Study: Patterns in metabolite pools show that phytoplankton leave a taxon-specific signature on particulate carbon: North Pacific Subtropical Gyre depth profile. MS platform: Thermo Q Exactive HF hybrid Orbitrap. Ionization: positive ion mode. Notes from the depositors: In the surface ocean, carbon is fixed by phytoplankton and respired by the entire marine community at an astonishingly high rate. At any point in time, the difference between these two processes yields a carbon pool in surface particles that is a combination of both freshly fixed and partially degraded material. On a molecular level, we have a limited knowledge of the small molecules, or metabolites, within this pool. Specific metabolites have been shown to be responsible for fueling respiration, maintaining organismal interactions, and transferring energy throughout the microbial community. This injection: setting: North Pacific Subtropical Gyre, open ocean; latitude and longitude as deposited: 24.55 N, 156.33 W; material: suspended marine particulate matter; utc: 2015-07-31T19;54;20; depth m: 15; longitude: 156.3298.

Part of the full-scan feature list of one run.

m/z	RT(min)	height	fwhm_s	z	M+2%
213.000	0.93	1.9e5	1	-	-
236.009	0.93	1.7e5	2	-	-
154.072	0.93	1.6e5	2	-	-
294.015	0.93	1.6e5	1	-	-
319.064	0.93	1.6e5	1	-	-
186.055	0.93	1.5e5	2	-	-
255.021	0.93	1.5e5	1	-	-
309.035	0.93	1.5e5	2	-	-
189.005	0.93	1.5e5	2	-	-
189.053	0.93	1.3e5	2	-	-
261.058	0.93	1.3e5	1	-	-
227.082	0.93	1.2e5	2	-	-
175.036	0.93	1.1e5	1	-	-
831.263	0.93	1.1e5	1	-	-
267.962	0.93	1.1e5	1	-	-
307.127	0.93	9.9e4	1	-	-
200.121	0.93	9.7e4	2	-	-
388.220	0.93	7.3e4	1	-	-
237.920	0.93	7.2e4	8	-	-
248.807	0.93	5.4e4	17	-	-
196.046	0.94	3.8e5	2	-	-
224.078	0.94	3.2e5	2	-	-
113.035	0.94	2.1e5	2	-	-
313.052	0.94	1.6e5	2	-	-
260.936	0.94	1.4e5	13	-	-
217.155	0.94	1.3e5	3	-	-
166.073	0.94	1.2e5	2	-	-
183.034	0.94	1.1e5	16	-	-
177.014	0.94	1.1e5	1	-	-
212.023	0.94	1.0e5	2	-	-
180.575	0.94	9.3e4	5	-	-
223.057	0.94	8.3e4	1	-	-
191.034	0.94	7.4e4	1	-	-
325.018	0.94	7.2e4	1	-	-
272.962	0.94	7.0e4	16	-	-
145.001	0.94	6.9e4	6	-	-
143.118	0.94	5.8e4	3	-	-
208.101	0.94	6.0e5	2	-	-
192.105	0.94	2.3e5	2	-	-
310.176	0.94	1.7e5	2	-	-
246.145	0.94	1.7e5	3	-	-
149.027	0.94	1.7e5	2	-	-
198.996	0.94	1.4e5	2	-	-
214.057	0.94	1.0e5	2	-	-
237.072	0.94	1.0e5	1	-	-
201.025	0.94	8.4e4	1	-	-
252.163	0.94	8.1e4	2	-	-
154.014	0.94	7.8e4	8	-	-
339.069	0.94	7.3e4	44	-	-
273.916	0.94	6.7e4	10	-	-
156.984	0.94	6.5e4	8	-	-
192.062	0.95	5.7e5	18	-	-
90.527	0.95	2.6e5	18	-	-
270.965	0.95	1.6e5	13	-	-
154.036	0.95	9.8e4	4	-	-
372.739	0.95	9.1e4	13	-	-
256.176	0.95	9.0e4	2	-	-
271.919	0.95	8.5e4	12	-	-
249.074	0.95	7.8e4	2	-	-
290.867	0.95	6.4e4	2	-	-
290.848	0.95	6.2e4	9	-	-
130.024	0.95	6.1e4	6	-	-
304.811	0.95	5.9e4	7	-	-
288.851	0.95	5.7e4	5	-	-
189.124	0.95	5.4e5	4	-	-
219.577	0.95	3.0e5	2	-	-
256.984	0.95	2.3e5	12	-	-
202.997	0.95	1.8e5	48	-	-
175.097	0.95	1.2e5	3	-	-
236.824	0.95	9.1e4	11	-	-
484.153	0.95	7.5e4	1	-	-
164.071	0.95	7.5e4	1	-	-
217.894	0.95	7.4e4	15	-	-
245.959	0.95	7.1e4	16	-	-
200.877	0.95	6.6e4	11	-	-
313.911	0.95	6.1e4	2	-	-
211.106	0.95	6.0e4	2	-	-
267.014	0.95	5.7e4	3	-	-
430.697	0.95	5.7e4	8	-	-
270.870	0.95	5.1e4	8	-	-
184.030	0.96	3.5e5	16	-	-
240.109	0.96	3.2e5	3	-	-
448.168	0.96	1.8e5	2	-	-
227.566	0.96	1.4e5	2	-	-
290.788	0.96	1.1e5	15	-	-
472.122	0.96	8.6e4	2	-	-
248.953	0.96	8.4e4	11	-	-
175.949	0.96	8.2e4	15	-	-
414.163	0.96	6.0e5	2	-	-
238.094	0.96	4.9e5	2	-	-
436.145	0.96	3.6e5	2	-	-
339.178	0.96	3.0e5	2	-	-
415.171	0.96	1.7e5	2	-	-
218.569	0.96	1.1e5	2	-	-
262.933	0.96	9.8e4	15	-	-
192.592	0.96	9.8e4	1	-	-
239.083	0.96	8.6e4	2	-	-
227.575	0.96	7.8e4	1	-	-
173.916	0.96	7.7e4	16	-	-
300.817	0.96	7.3e4	12	-	-
280.994	0.96	5.9e4	2	-	-
370.741	0.96	5.0e4	6	-	-
170.093	0.97	4.2e5	3	-	-
193.068	0.97	1.7e5	2	-	-
201.066	0.97	1.3e5	2	-	-
194.060	0.97	8.9e4	11	-	-
170.066	0.97	8.2e4	2	-	-
215.897	0.97	7.4e4	14	-	-
182.964	0.97	6.5e4	1	-	-
385.129	0.97	6.3e4	1	-	-
154.086	0.97	5.6e4	5	-	-
432.695	0.97	5.2e4	5	-	-
192.882	0.97	4.5e4	2	-	-
339.117	0.97	1.8e5	2	-	-
299.161	0.97	1.4e5	2	-	-
160.982	0.97	1.0e5	2	-	-
291.083	0.97	9.0e4	2	-	-
129.988	0.97	5.5e4	17	-	-
249.946	0.97	4.3e4	4	-	-
147.044	0.98	5.4e5	2	-	-
91.055	0.98	3.7e5	2	-	-
182.590	0.98	3.7e5	2	-	-
226.045	0.98	3.1e5	2	-	-
250.056	0.98	2.3e5	2	-	-
301.140	0.98	2.0e5	2	-	-
121.065	0.98	1.2e5	2	-	-
272.038	0.98	1.2e5	2	-	-
284.004	0.98	1.1e5	2	-	-
198.965	0.98	1.1e5	13	-	-
364.173	0.98	9.8e4	2	-	-
153.041	0.98	9.3e4	1	-	-
266.034	0.98	8.8e4	1	-	-
198.076	0.98	8.0e4	1	-	-
186.897	0.98	7.7e4	9	-	-
198.063	0.98	7.4e4	1	-	-
107.050	0.98	6.8e4	2	-	-
225.121	0.98	5.9e4	2	-	-
408.703	0.98	5.5e4	9	-	-
298.880	0.98	4.9e4	3	-	-
348.177	0.98	4.4e4	2	-	-
331.187	0.98	2.1e5	2	-	-
233.150	0.98	2.0e5	3	-	-
526.760	0.98	1.0e5	2	-	-
243.134	0.98	8.9e4	3	-	-
225.645	0.98	8.6e4	4	-	-
347.193	0.98	8.4e4	8	-	-
359.241	0.98	7.9e4	5	-	-
348.747	0.98	6.7e4	13	-	-
166.916	0.98	6.2e4	6	-	-
174.124	0.98	6.0e4	9	-	-
296.780	0.98	4.7e4	6	-	-
247.129	0.99	1.9e5	2	-	-
247.956	0.99	5.7e4	10	-	-
218.139	1.00	5.2e5	2	1	-
194.140	1.00	2.1e5	3	-	-
166.073	1.00	1.4e5	2	-	-
332.182	1.00	7.7e4	3	-	-
208.635	1.00	7.2e4	3	-	-
233.872	1.00	4.3e4	3	-	-
338.183	1.00	1.8e5	3	-	-
161.598	1.00	1.8e5	2	-	-
175.119	1.00	1.3e5	3	-	-
94.546	1.00	1.0e5	12	-	-
331.198	1.00	8.2e4	10	-	-
322.188	1.00	6.8e4	2	-	-
266.148	1.00	6.8e4	2	-	-
305.109	1.00	6.3e4	1	-	-
338.797	1.00	5.5e4	8	-	-
354.738	1.00	5.1e4	8	-	-
124.076	1.01	4.8e5	2	-	-
283.127	1.01	1.4e5	3	-	-
301.090	1.01	8.6e4	3	-	-
169.085	1.01	6.2e5	2	2	-
337.162	1.01	2.6e5	2	-	-
154.036	1.01	9.7e4	19	-	-
126.055	1.01	6.4e4	3	-	-
401.130	1.01	5.9e4	1	-	-
214.116	1.01	5.7e4	15	-	-
273.856	1.01	5.7e4	9	-	-
217.155	1.01	5.2e4	2	-	-
153.091	1.01	4.9e4	6	-	-
194.879	1.01	4.5e4	9	-	-
379.148	1.02	1.4e5	3	-	-
174.149	1.02	1.2e5	3	-	-
176.128	1.02	4.6e4	2	-	-
183.598	1.02	5.1e5	2	2	-
123.056	1.02	3.1e5	3	-	-
147.048	1.02	2.9e5	2	-	-
366.189	1.02	1.8e5	2	-	-
183.094	1.02	1.1e5	2	-	-
318.166	1.02	7.9e4	7	-	-
93.045	1.02	7.3e4	1	-	-
167.107	1.02	4.2e4	4	-	-
175.079	1.03	5.6e5	2	-	-
259.105	1.03	2.0e5	2	-	-
294.074	1.03	1.2e5	2	-	-
328.088	1.03	8.6e4	1	-	-
340.054	1.03	8.0e4	1	-	-
155.107	1.03	5.4e4	6	-	-
175.913	1.03	4.7e4	4	-	-
227.103	1.03	2.5e5	3	-	-
234.116	1.03	5.2e4	1	-	-
183.113	1.03	4.8e4	2	-	-
160.108	1.04	4.3e5	2	-	-
269.088	1.04	2.7e5	2	-	-
95.045	1.04	1.5e5	18	-	-
94.547	1.04	9.1e4	6	-	-
349.029	1.04	6.3e4	1	-	-
141.047	1.05	1.2e5	4	-	-
269.102	1.05	2.2e5	2	-	-
290.086	1.05	2.0e5	2	-	-
187.144	1.05	1.7e5	5	-	-
336.079	1.05	1.0e5	2	-	-
270.120	1.05	7.8e4	1	-	-
116.107	1.05	4.3e4	2	-	-
153.041	1.06	5.2e5	2	-	-
210.059	1.06	2.6e5	198	-	-
166.065	1.06	2.2e5	18	-	-
414.162	1.06	1.4e5	2	-	-
215.139	1.06	8.3e4	6	-	-
438.160	1.06	8.0e4	2	-	-
361.209	1.06	7.5e4	8	-	-
192.846	1.06	5.7e4	16	-	-
185.041	1.06	5.0e4	39	-	-
183.037	1.06	5.0e4	9	-	-
416.178	1.06	3.8e5	2	-	-
199.058	1.06	1.6e5	2	-	-
208.040	1.06	1.1e5	15	-	-
450.139	1.06	1.0e5	2	-	-
165.070	1.06	9.7e4	17	-	-
200.963	1.06	8.7e4	16	-	-
180.575	1.06	8.2e4	6	-	-
141.055	1.06	7.8e4	2	-	-
193.063	1.06	7.4e4	12	-	-
190.848	1.06	6.9e4	18	-	-
280.130	1.06	6.8e4	2	-	-
186.185	1.06	6.6e4	80	-	-
239.103	1.06	6.3e4	2	-	-
123.092	1.06	6.3e4	2	-	-
277.099	1.06	6.1e4	3	-	-
171.006	1.06	5.8e4	11	-	-
354.089	1.06	5.6e4	20	-	-
193.132	1.06	5.5e4	4	-	-
228.105	1.06	5.5e4	4	-	-
185.154	1.06	5.5e4	43	-	-
388.219	1.06	5.3e4	5	-	-
264.048	1.06	5.1e4	35	-	-
111.117	1.06	4.8e4	49	-	-
165.051	1.06	4.4e4	2	-	-
233.872	1.06	4.3e4	3	-	-
215.090	1.07	5.0e5	3	-	-
133.086	1.07	4.9e5	2	-	-
233.100	1.07	4.8e5	3	-	-
129.563	1.07	3.1e5	2	-	-
238.165	1.07	2.4e5	2	-	-
165.068	1.07	1.8e5	16	-	-
261.095	1.07	1.7e5	2	-	-
201.131	1.07	1.6e5	3	-	-
290.171	1.07	1.2e5	10	-	-
133.983	1.07	8.7e4	24	-	-
194.041	1.07	8.6e4	49	-	-
111.081	1.07	6.6e4	25	-	-
99.532	1.07	6.5e4	13	-	-
152.042	1.07	5.2e4	5	-	-
213.983	1.07	5.0e4	13	-	-
177.051	1.07	4.9e4	1	-	-
163.098	1.07	4.5e4	3	-	-
159.028	1.07	6.0e5	2	-	-
109.050	1.07	5.8e5	2	-	-
177.112	1.07	3.4e5	2	-	-
201.074	1.07	3.2e5	3	-	-
137.552	1.07	2.4e5	2	-	-
212.150	1.07	2.4e5	2	-	-
256.116	1.07	2.3e5	2	-	-
151.097	1.07	2.0e5	3	-	-
167.044	1.07	1.9e5	2	-	-
263.098	1.07	1.6e5	2	-	-
217.933	1.07	1.6e5	2	-	-
216.281	1.07	1.6e5	2	-	-
118.055	1.07	1.2e5	2	-	-
284.171	1.07	1.1e5	2	-	-
247.992	1.07	1.1e5	2	-	-
236.149	1.07	1.0e5	3	-	-
180.062	1.07	9.5e4	16	-	-
288.106	1.07	9.0e4	2	-	-
131.930	1.07	8.8e4	14	-	-
187.094	1.07	8.5e4	2	-	-
279.075	1.07	8.4e4	2	-	-
185.024	1.07	6.9e4	5	-	-
139.035	1.07	5.5e4	31	-	-
192.882	1.07	5.0e4	6	-	-
221.008	1.07	4.8e4	3	-	-
255.232	1.07	4.6e4	7	-	-
159.560	1.07	4.6e4	4	-	-
252.145	1.07	4.3e4	3	-	-
235.170	1.07	4.3e4	3	-	-
184.047	1.08	4.6e5	2	-	-
111.040	1.08	1.7e5	7	-	-
126.044	1.08	1.7e5	2	-	-
171.063	1.08	1.1e5	3	-	-
107.071	1.08	1.1e5	4	-	-
102.536	1.08	8.9e4	18	-	-
332.182	1.08	8.7e4	3	-	-
181.010	1.08	7.6e4	1	-	-
212.016	1.08	7.4e4	1	-	-
200.042	1.08	6.6e4	1	-	-
244.024	1.08	6.1e4	49	-	-
218.975	1.08	5.9e4	46	-	-
170.041	1.08	5.3e4	3	-	-
144.004	1.08	5.0e4	7	-	-
279.159	1.08	5.0e4	3	-	-
97.029	1.08	5.0e4	4	-	-
110.049	1.08	4.9e4	1	-	-
231.875	1.08	4.9e4	4	-	-
139.112	1.08	4.8e4	96	-	-
126.006	1.08	4.5e4	5	-	-
104.908	1.08	4.4e4	5	-	-
171.993	1.08	1.2e5	17	-	-
171.044	1.08	6.6e4	19	-	-
222.646	1.08	5.2e4	13	-	-
171.138	1.08	4.8e4	94	-	-
127.051	1.09	4.2e5	3	-	-
294.182	1.09	2.8e5	3	-	-
253.119	1.09	1.4e5	3	-	-
125.045	1.09	8.7e4	17	-	-
203.077	1.09	7.6e4	2	-	-
141.114	1.09	4.6e4	1	-	-
338.797	1.09	4.5e4	2	-	-
123.056	1.09	2.6e5	3	-	-
180.575	1.09	9.1e4	3	-	-
166.046	1.09	7.7e4	39	-	-
185.140	1.09	4.4e4	1	-	-
185.100	1.10	2.2e5	2	-	-
120.066	1.10	6.9e4	6	-	-
181.128	1.10	6.6e4	2	-	-
120.033	1.10	4.4e4	27	-	-
306.081	1.10	4.4e5	2	-	-
166.073	1.10	1.5e5	2	-	-
277.126	1.10	1.2e5	3	-	-
303.146	1.10	9.1e4	3	-	-
266.166	1.10	6.1e4	2	-	-
275.110	1.10	4.6e4	3	-	-
186.039	1.11	4.8e5	2	-	-
165.065	1.11	2.9e5	3	-	-
263.150	1.11	1.7e5	2	-	-
210.062	1.11	1.3e5	3	-	-
274.176	1.11	1.1e5	4	-	-
208.021	1.11	9.5e4	2	-	-
198.062	1.11	8.5e4	2	-	-
213.011	1.11	4.6e4	1	-	-
196.046	1.11	4.5e4	2	-	-
130.024	1.12	4.6e4	14	-	-
128.131	1.12	5.9e5	2	-	-
127.125	1.12	1.1e5	2	-	-
304.187	1.12	9.3e4	7	-	-
173.131	1.12	7.4e4	2	-	-
243.084	1.12	4.8e4	1	-	-
217.155	1.13	5.2e4	1	-	-
256.043	1.13	4.7e4	2	-	-
149.060	1.13	1.3e5	3	-	-
131.049	1.13	1.2e5	3	-	-
234.061	1.13	1.1e5	2	-	-
182.081	1.13	1.0e5	3	-	-
153.114	1.13	4.6e4	1	-	-
96.056	1.13	4.6e4	13	-	-
143.040	1.13	4.4e4	4	-	-
143.030	1.13	4.2e4	27	-	-
123.056	1.14	2.4e5	3	-	-
210.051	1.14	1.8e5	3	-	-
219.134	1.14	1.4e5	3	-	-
107.050	1.14	1.1e5	3	-	-
180.574	1.14	6.0e4	3	-	-
93.071	1.14	5.3e4	2	-	-
275.088	1.14	4.9e4	2	-	-
260.197	1.14	4.7e4	2	-	-
206.139	1.14	6.9e4	2	-	-
347.193	1.14	4.7e4	3	-	-
318.203	1.14	4.4e4	5	-	-
124.076	1.15	2.7e5	2	-	-
381.066	1.15	7.4e4	4	-	-
246.145	1.15	7.1e4	4	-	-
383.064	1.15	6.2e4	4	-	-
247.115	1.15	1.2e5	2	-	-
267.134	1.15	9.0e4	4	-	-
286.142	1.16	6.0e4	4	-	-
169.564	1.16	5.5e4	10	-	-
205.113	1.16	4.4e4	2	-	-
307.127	1.16	4.5e5	4	1	-
162.078	1.16	2.2e5	2	-	-
365.086	1.16	6.9e4	4	-	-
171.025	1.16	5.5e4	41	-	-
269.113	1.17	1.7e5	3	-	-
315.119	1.17	6.2e4	2	-	-
134.967	1.17	5.3e4	38	-	-
260.113	1.17	5.1e4	2	-	-
180.575	1.18	7.4e4	5	-	-
129.055	1.18	6.5e4	10	-	-
359.266	1.18	4.3e4	2	-	-
211.003	1.19	5.9e4	143	-	-
305.121	1.19	5.3e4	2	-	-
